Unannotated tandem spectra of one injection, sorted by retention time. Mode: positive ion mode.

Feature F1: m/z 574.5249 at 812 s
mass/charge: 259.2324 276.2296 277.2501 280.2527 337.1400 376.2981 377.2166 394.2579 395.3897 493.1698 510.4423 526.4636 527.4435 538.4743 539.4727 540.5547 556.4700 557.4373 558.4426
Relative intensity: 10 13 7 16 3 10 3 11 4 5 8 5 4 47 34 4 100 36 4

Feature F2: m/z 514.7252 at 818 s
mass/charge: 240.2337 241.2239 422.4951 423.4791 424.5207
Relative intensity: 23 5 100 36 4

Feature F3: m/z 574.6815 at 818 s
mass/charge: 259.2164 260.2404 276.2757 277.2391 280.2431 281.2974 336.2502 376.3275 377.3504 394.3382 510.4039 526.4568 538.4828 539.4426 540.4490 544.4044 556.4563 557.4482 558.4485
Relative intensity: 13 3 21 8 23 5 5 10 4 13 3 6 59 24 3 4 100 45 8

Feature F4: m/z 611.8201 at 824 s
mass/charge: 275.1087 276.1423 301.0724 313.2473 315.1738 333.1537 334.1577 371.1038 507.3208 551.2604 595.2994 596.4138
Relative intensity: 27 3 6 5 8 100 22 5 3 3 39 5

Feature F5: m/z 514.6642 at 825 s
mass/charge: 203.1628 212.1467 240.2904 241.2435 256.2751 257.2172 258.1059 258.9978 261.0898 263.7097 284.2570 289.1353 300.2101 301.2723 315.1589 327.0880 341.1356 370.1895 371.2415 373.1795 389.1609 395.3616 413.2240 422.4759 425.2583 458.3762 469.4084 473.1345 475.2869 477.3133 479.3748 495.2509 496.2541 497.2366 498.1305 498.4007
Relative intensity: 5 5 22 6 28 30 5 6 5 5 5 5 6 5 14 4 11 68 16 5 7 5 16 100 5 5 11 7 5 18 5 22 13 22 5 5

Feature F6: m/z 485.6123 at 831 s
mass/charge: 204.0535 214.1469 227.0531 235.1158 246.9909 261.0219 273.2711 283.3341 315.1771 322.9904 340.0847 355.1161 357.0536 359.1154 393.4215 401.0616 413.1469 421.7405 426.2087 427.2877 438.3350 442.4299 442.7737 448.3343 451.3108 458.7094 465.2688 465.7937 465.9270 466.3871 467.2937 468.3997 469.3030 475.5217 483.2112 483.4330
Relative intensity: 43 15 22 10 9 26 9 15 14 24 34 29 10 30 25 12 30 39 12 12 13 9 24 26 42 28 16 24 18 27 100 9 43 15 11 11

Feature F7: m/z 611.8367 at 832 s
mass/charge: 177.1454 188.1158 235.1031 255.2376 256.1606 275.1124 283.2112 284.2993 301.1576 313.2331 315.1742 333.1465 334.1588 353.0580 387.0200 440.2830 443.2800 449.2569 498.2208 499.2940 507.1865 511.3231 547.2561 550.1837 555.3319 565.2583 575.3579 577.1486 580.3360 592.4661 593.0619 593.4685 594.3108 594.5394 595.3395 596.4564
Relative intensity: 4 3 14 17 3 6 13 3 9 11 3 100 13 3 4 4 3 4 11 4 5 3 5 3 10 7 5 6 3 12 4 4 47 8 44 7

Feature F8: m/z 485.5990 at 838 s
mass/charge: 199.8688 207.1385 255.0530 279.2533 287.0911 303.0058 325.2099 338.8726 341.0489 346.1156 357.1156 360.1038 360.2419 376.2719 387.6808 394.2438 395.2558 415.1603 439.1476 441.3036 443.9969 448.2601 453.2581 454.3221 456.0950 457.1263 457.2990 457.6841 466.3110 466.7424 467.2227 468.0473 468.3342 469.4057 470.9592 476.3654
Relative intensity: 19 18 22 21 17 19 27 21 58 21 25 43 17 17 24 20 26 42 23 30 17 30 18 27 36 37 30 20 28 23 100 22 39 17 20 17

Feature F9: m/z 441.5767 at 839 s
mass/charge: 131.0410 136.8660 149.0878 161.0753 178.9596 183.1158 187.1085 189.1656 222.1781 233.1620 247.0688 259.2808 260.1454 267.0705 268.0972 270.2321 271.2489 273.1786 279.1783 285.2389 287.2440 297.3503 302.8965 315.2028 339.1430 358.1737 367.1783 369.3000 405.4015 406.4908 407.3604 422.3360 423.2983 424.2101 424.4257 425.0895
Relative intensity: 9 10 18 8 8 7 14 17 8 22 12 8 9 9 9 16 10 9 7 16 18 10 8 10 8 18 9 11 11 9 15 29 100 18 11 10

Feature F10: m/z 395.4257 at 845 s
mass/charge: 131.0403 145.0585 185.1271 197.1145 199.1283 211.0558 213.1398 227.1664 237.0714 241.1296 243.2095 251.1916 252.1519 253.1024 255.1194 261.0862 265.1039 267.1099 269.1796 270.1038 271.2598 278.1690 283.2261 293.1553 297.2145 307.1440 311.1530 312.1619 325.1838 335.1526 337.2311 349.2905 353.1498 376.1953 377.2799 378.3456
Relative intensity: 6 5 6 6 7 5 5 6 7 14 6 32 5 12 5 4 4 5 36 8 12 4 11 47 10 14 87 9 21 9 9 5 5 13 100 12

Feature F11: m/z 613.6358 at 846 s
mass/charge: 235.0877 236.2306 255.1914 275.0879 301.1657 302.1861 333.1375 335.1921 336.1810 577.2608 578.3937 594.3269 597.4631
Relative intensity: 20 3 3 5 9 4 16 100 12 12 7 7 5

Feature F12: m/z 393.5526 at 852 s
mass/charge: 113.1430 148.9846 149.9347 150.9531 166.9760 167.9471 223.1638 225.1138 249.0720 251.0605 260.1671 260.7584 261.0765 267.1000 268.1054 277.9460 279.0512 280.0321 281.1033 282.1232 289.0076 294.1827 295.2405 309.2192 331.1470 333.2205 374.2546 375.2512 377.2661
Relative intensity: 5 62 4 4 16 4 3 4 3 3 5 11 4 7 4 3 33 7 100 5 4 4 3 4 4 4 3 14 5

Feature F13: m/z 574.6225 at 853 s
mass/charge: 257.1579 259.1594 260.2201 263.1813 276.2169 277.1628 277.3220 280.2636 281.1896 295.1640 319.2126 322.4019 336.1710 340.3307 361.2632 376.3199 377.2685 394.2692 407.0959 457.3490 474.2029 475.2329 501.3008 512.4434 526.4674 528.2709 537.3373 538.4686 539.4939 540.3405 555.4337 556.0068 556.4763 557.4159 558.4482 572.2928
Relative intensity: 5 20 4 5 10 18 4 25 4 6 4 4 4 4 3 11 6 10 6 8 6 7 4 5 5 4 8 53 28 4 4 5 100 57 14 5

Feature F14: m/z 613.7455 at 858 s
mass/charge: 235.0850 275.1400 303.0334 333.1660 334.1450
Relative intensity: 8 16 4 100 20

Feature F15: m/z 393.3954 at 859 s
mass/charge: 149.0112 149.9941 166.9755 177.1069 183.1674 199.0256 211.0578 213.1099 221.0082 225.0741 227.0917 249.0785 251.1387 252.9955 265.1159 267.1521 268.1242 269.1501 270.1361 271.1175 278.9532 281.1093 282.1269 289.1073 290.2671 297.0911 307.1556 308.1371 309.1757 323.2818 325.2052 335.1773 349.2306 351.1495 374.1591 375.2177
Relative intensity: 51 10 12 14 11 8 9 8 9 17 10 10 29 8 13 26 87 53 100 12 27 53 17 10 9 8 11 9 9 14 9 15 13 10 10 21

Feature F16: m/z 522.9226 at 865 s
mass/charge: 268.3077 270.2970 296.3353 298.3604 299.2805 476.3031
Relative intensity: 6 74 5 100 22 3

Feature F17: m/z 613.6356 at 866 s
mass/charge: 235.0495 268.9717 269.9562 270.8718 275.1053 276.1516 283.2084 284.9677 303.2523 313.9738 317.1512 333.1907 334.1444 335.0644 355.0015 356.0168 357.0085 357.9719 371.8193 375.9960 408.7406 446.3030 449.2108 450.2166 492.4905 521.4245 536.2884 542.2719 577.3424 579.3929 594.1376 594.5084 595.3477 597.3271 603.3032 603.8054
Relative intensity: 9 11 4 4 9 6 3 5 4 4 4 99 11 11 46 43 100 23 4 3 6 4 3 5 3 3 20 6 9 5 8 17 21 6 6 4

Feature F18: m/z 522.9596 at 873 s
mass/charge: 215.1447 238.9855 240.9757 255.0378 268.2410 269.0325 270.2870 271.2861 283.1281 296.2794 297.0735 298.3494 299.3241 336.1521 365.7718 373.0630 407.3109 419.4941 425.2979 426.0822 434.2859 464.3090 465.2956 465.7225 475.0936 477.0780 477.3461 478.4158 479.3192 481.2443 482.3158 503.1076 504.2522 505.4524 506.1216 508.3045
Relative intensity: 4 5 3 5 8 5 100 13 5 3 4 96 23 6 3 7 5 3 4 3 3 4 20 3 3 4 8 3 4 7 5 5 11 7 3 3

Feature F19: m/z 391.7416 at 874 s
mass/charge: 121.0210 149.0066 166.9943 173.0516 177.1080 183.1312 221.9617 223.1211 227.2071 247.1261 249.1596 251.0981 263.1736 265.1007 266.1050 267.1387 268.1474 279.0883 289.1695 293.1368 303.1329 307.1851 319.1600 320.1689 321.1547 322.1849 331.2665 333.2926 335.2604 346.1552 348.2067 355.3031 372.3203 373.2198 374.2199 376.2795
Relative intensity: 20 100 23 16 28 17 12 24 24 20 14 21 18 36 13 63 32 50 59 26 19 32 13 21 32 14 14 13 13 21 18 14 32 95 37 18

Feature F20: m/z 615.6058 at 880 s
mass/charge: 235.0806 236.0059 303.2880 335.1705 336.1927 356.9506 551.3918 557.3169 558.3837 579.3340 597.2911
Relative intensity: 19 3 6 100 13 5 3 16 8 7 3

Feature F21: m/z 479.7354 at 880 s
mass/charge: 166.9048 196.1261 197.0734 198.0220 198.9910 239.0009 242.0610 247.0693 265.1723 281.1469 325.1171 329.1669 330.0844 332.3031 345.2406 347.1156 353.0302 353.2499 365.0845 402.3353 420.2297 421.3038 424.1272 429.5139 435.2581 438.0229 439.2960 449.4019 456.7882 458.2754 459.8688 460.3593 461.2430 461.3947 462.3569 463.2645
Relative intensity: 6 5 100 14 5 9 5 5 6 5 8 6 9 5 6 7 10 5 5 6 6 14 13 5 7 7 7 5 6 4 5 15 16 4 11 12

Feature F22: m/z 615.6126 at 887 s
mass/charge: 189.0862 235.1022 239.0608 271.0597 275.0727 315.1525 324.3070 333.2459 335.1614 336.1269 344.1261 357.0388 359.0025 371.2235 372.1727 375.2405 389.1621 484.3040 486.2559 493.3594 499.3162 539.3669 553.2637 555.2639 557.4058 558.3832 569.3005 571.1935 577.2845 579.3850 581.5627 596.3219 597.3753 598.3442 598.6812 599.3167
Relative intensity: 10 27 13 11 13 9 19 40 86 27 10 9 15 49 40 15 16 9 9 22 11 15 10 10 100 39 11 12 19 28 11 56 37 18 15 13

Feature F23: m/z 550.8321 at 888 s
mass/charge: 227.1959 235.0841 298.3081 299.3018 302.2055 339.3253 356.9655 357.3229 359.2588 380.3348 449.2416 461.3599 483.1771 505.3313 532.3176 533.6481 534.3204 535.3192
Relative intensity: 13 3 100 25 5 4 4 5 3 3 3 5 4 3 6 4 10 19

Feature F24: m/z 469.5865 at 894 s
mass/charge: 157.1473 163.2095 194.8749 201.0857 220.8343 238.0531 258.9597 270.2399 281.1155 283.0648 289.1469 298.0841 311.3345 313.1238 319.1475 319.3502 341.0221 357.9593 359.3559 368.7719 369.1201 371.2677 379.1156 393.1165 395.3031 398.2132 409.2720 413.1384 425.3344 427.4919 432.9907 433.3362 449.3358 450.9778 453.2246 467.2718
Relative intensity: 26 31 29 45 26 21 18 55 39 79 20 27 15 17 17 27 28 15 52 20 19 31 42 21 16 19 21 35 56 23 33 91 16 100 41 28

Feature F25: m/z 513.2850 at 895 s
mass/charge: 172.9600 197.0329 213.0309 217.1778 237.1806 243.1466 251.1160 255.0584 256.1139 257.1616 265.1638 292.8029 361.0675 386.8969 389.1480 398.1743 400.1340 405.2411 424.1495 425.0537 425.3295 453.0641 457.1562 467.3344 469.3347 470.1781 476.0844 477.3250 478.3967 479.3904 484.2404 495.3541 496.2316 496.4316 497.2345 511.2366
Relative intensity: 4 16 17 5 4 6 5 100 27 6 7 4 6 9 12 15 8 4 7 5 5 7 12 4 6 5 7 24 5 4 5 9 38 11 12 10

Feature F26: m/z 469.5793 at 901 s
mass/charge: 198.1782 211.0219 229.9591 256.8414 283.0916 294.0531 299.2634 300.2228 313.1429 321.2134 333.6782 337.0824 339.1061 342.3085 357.0589 365.1390 368.2849 370.1525 371.3593 376.3061 382.0222 395.2954 398.1722 410.2306 413.1570 416.2310 422.2462 425.2741 426.3992 433.3463 440.3831 441.2664 450.0955 451.2518 452.3215 453.7759
Relative intensity: 15 14 14 15 43 15 22 16 16 17 14 14 14 15 18 14 14 16 24 15 17 13 27 25 100 20 21 21 15 15 13 14 37 51 59 18

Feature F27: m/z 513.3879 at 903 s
mass/charge: 197.1260 202.9498 213.0855 224.0951 228.1953 255.1313 256.2707 283.1303 323.2909 327.1205 328.1533 366.2743 422.3128 427.3070 451.4506 452.2110 452.9914 453.3383 467.2794 468.3758 469.3800 470.2159 471.1525 473.4460 476.0298 477.2987 478.3018 479.3629 484.1044 493.9813 494.3055 495.3052 496.2254 497.2386 503.0854 511.3419
Relative intensity: 15 8 15 10 8 100 19 18 25 27 8 10 8 7 8 16 8 13 15 9 19 12 13 8 16 82 22 8 8 14 16 45 36 13 7 20

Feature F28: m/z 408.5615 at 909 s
mass/charge: 188.1719 210.0311 224.1685 226.1450 227.1508 240.1486 241.1490 242.1303 254.1491 255.2497 256.1480 266.2285 268.1153 269.0691 280.1550 282.1300 283.1548 284.1877 294.1940 308.1660 310.2150 322.2121 323.2070 336.1997 350.2491 351.2537 352.2919 364.3008 365.2611 366.2682 367.2866 380.2321 381.2473 390.2632 391.2461 392.2574
Relative intensity: 6 3 5 29 5 19 5 4 4 4 3 3 25 5 4 5 4 3 10 10 5 13 4 3 100 32 7 36 15 99 29 36 12 33 13 3

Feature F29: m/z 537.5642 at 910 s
mass/charge: 197.0728 213.1916 252.9981 255.1246 256.1307 280.1061 309.2302 310.2209 315.0533 355.0844 377.2079 393.1220 394.3447 402.3682 409.2582 413.1826 465.2838 466.3655 478.2883 479.4305 491.3792 493.2592 497.2369 502.2733 508.1472 517.4600 518.1876 518.4634 518.9735 519.3977 520.3632 521.3752 525.5845 527.7493 529.1155 529.5857
Relative intensity: 33 13 4 100 5 4 3 5 4 5 4 5 4 3 4 3 3 4 6 5 13 7 9 7 5 6 4 6 7 11 20 10 4 5 4 5

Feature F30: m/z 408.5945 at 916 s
mass/charge: 188.1624 197.1017 224.1169 226.1388 227.1056 240.1757 242.0991 255.1776 265.1338 267.1418 268.1518 281.1495 282.0740 283.1523 284.1511 285.1726 294.1824 295.2308 308.1970 309.1618 322.1793 323.2633 350.2348 351.2401 352.2162 364.2470 365.2551 366.2859 367.2738 368.3292 380.2840 381.3081 389.2802 390.3246 391.2418 392.2040
Relative intensity: 4 5 4 35 6 16 4 7 4 5 24 5 5 7 6 5 6 5 9 7 10 4 90 25 8 30 16 100 39 4 42 19 9 30 43 7

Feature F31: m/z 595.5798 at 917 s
mass/charge: 213.0284 255.1094 271.0944 273.0919 313.1598 314.1230 315.1163
Relative intensity: 5 26 17 5 100 14 3

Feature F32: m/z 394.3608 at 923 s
mass/charge: 134.0894 135.0687 173.0741 252.1858 267.1985 282.2002 308.1701 322.2476 323.1985 324.2575
Relative intensity: 100 12 11 4 3 7 6 32 37 6

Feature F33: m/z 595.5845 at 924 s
mass/charge: 213.0065 255.1085 256.2118 271.1241 313.1251 314.1293 549.2257 576.5178
Relative intensity: 4 24 6 17 100 17 3 3

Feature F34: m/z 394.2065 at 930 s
mass/charge: 134.0883 171.0752 199.1043 211.1349 225.1096 251.1673 253.1454 265.1150 267.1780 268.1310 269.1088 270.1355 283.2267 291.1462 309.2446 322.2661 323.2103 335.2441 336.2383 375.1953
Relative intensity: 22 4 9 5 4 5 3 3 19 100 36 7 3 3 5 8 14 15 3 6

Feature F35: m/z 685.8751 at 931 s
mass/charge: 295.0529 311.1460 313.0796 390.1158 395.3029 429.3033 445.3973 507.2406 515.3048 551.2111 558.1422 574.3969 587.2111 614.2725 620.2405 629.3344 640.3956 648.4588 649.3267 652.8156 653.2166 653.4703 665.3948 666.1248 666.4181 667.1456 669.1785 669.3686 683.3934
Relative intensity: 54 6 22 33 28 17 12 23 24 33 5 40 86 13 35 28 68 7 12 25 17 100 7 84 35 9 52 61 32

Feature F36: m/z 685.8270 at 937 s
mass/charge: 218.2405 310.0220 329.2095 351.1313 360.9280 371.2679 376.2408 387.3365 389.1154 394.0838 402.0219 403.1780 427.1779 429.1316 430.1376 430.9905 450.3028 452.1468 455.1777 469.4592 474.4048 480.2091 487.2409 505.1469 513.3344 515.3188 559.0527 598.1779 649.2715 651.3027 666.2756 667.3607 667.8096 668.6054 670.4590 674.8660
Relative intensity: 11 19 37 31 65 15 20 18 17 11 30 20 13 100 37 21 15 13 14 15 14 12 25 14 13 22 15 13 17 11 23 66 19 28 9 21

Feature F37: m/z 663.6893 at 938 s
mass/charge: 336.1495 495.2571 496.1891 497.2875 549.2218 551.2272 552.2391 553.2712 607.2797 608.2522
Relative intensity: 4 31 24 6 4 90 48 6 100 31

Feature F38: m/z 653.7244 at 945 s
mass/charge: 271.1315 313.1849 314.1235 317.1799 329.1262 330.1439 371.1729 372.1609 373.1627
Relative intensity: 8 38 7 5 27 5 100 20 7

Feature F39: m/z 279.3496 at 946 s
mass/charge: 105.0802 107.1047 109.1230 115.0651 119.1103 121.1088 122.0724 123.0363 131.0917 135.0442 139.0871 145.0522 149.0882 151.0592 155.0528 159.0505 163.0822 167.0465 169.0360 173.0678 175.1010 176.0616 177.1016 181.0405 191.0902 193.0149 203.0737 204.9804 206.2022 206.9982 208.0404 209.0494 219.2263 221.9593 247.2267 264.1255
Relative intensity: 5 12 11 6 6 20 4 4 8 26 4 7 27 4 5 10 15 12 9 15 4 6 22 18 30 7 4 6 5 8 100 23 6 4 12 4

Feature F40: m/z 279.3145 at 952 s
mass/charge: 107.1375 117.0588 119.0392 121.1038 123.0892 131.0638 133.0548 135.0828 136.9979 139.0298 145.0236 147.1304 149.0114 151.0688 155.0245 159.1023 160.1920 163.1092 167.0298 169.1588 173.0573 175.9756 177.0490 181.0640 189.1780 191.0232 201.1329 205.0143 207.0263 208.0611 209.0557 219.0335 229.1243 247.2095 264.1582 265.0233
Relative intensity: 7 9 6 23 8 16 7 36 7 5 15 6 16 7 6 14 5 18 9 8 7 5 53 22 6 13 6 6 10 100 29 5 6 13 13 8

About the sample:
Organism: Fungi
MS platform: amaZon X
Preparation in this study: Crude extracts of fungal strains in pure culture analysed by UPLC-ESI-MS/MS on an amaZon X ion trap.
Study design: Crude extracts of many fungal strains isolated from plant root endosphere were profiled by UPLC-ESI-MS/MS for chemotaxonomy. Each run is a different strain in pure culture.
Material: crude extract of pure fungal culture
Setting: root endosphere isolate
Method: UPLC-ESI-MS/MS, amaZon X
Data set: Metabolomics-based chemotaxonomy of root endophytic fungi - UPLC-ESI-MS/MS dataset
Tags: Endophytes, Fungi
MassIVE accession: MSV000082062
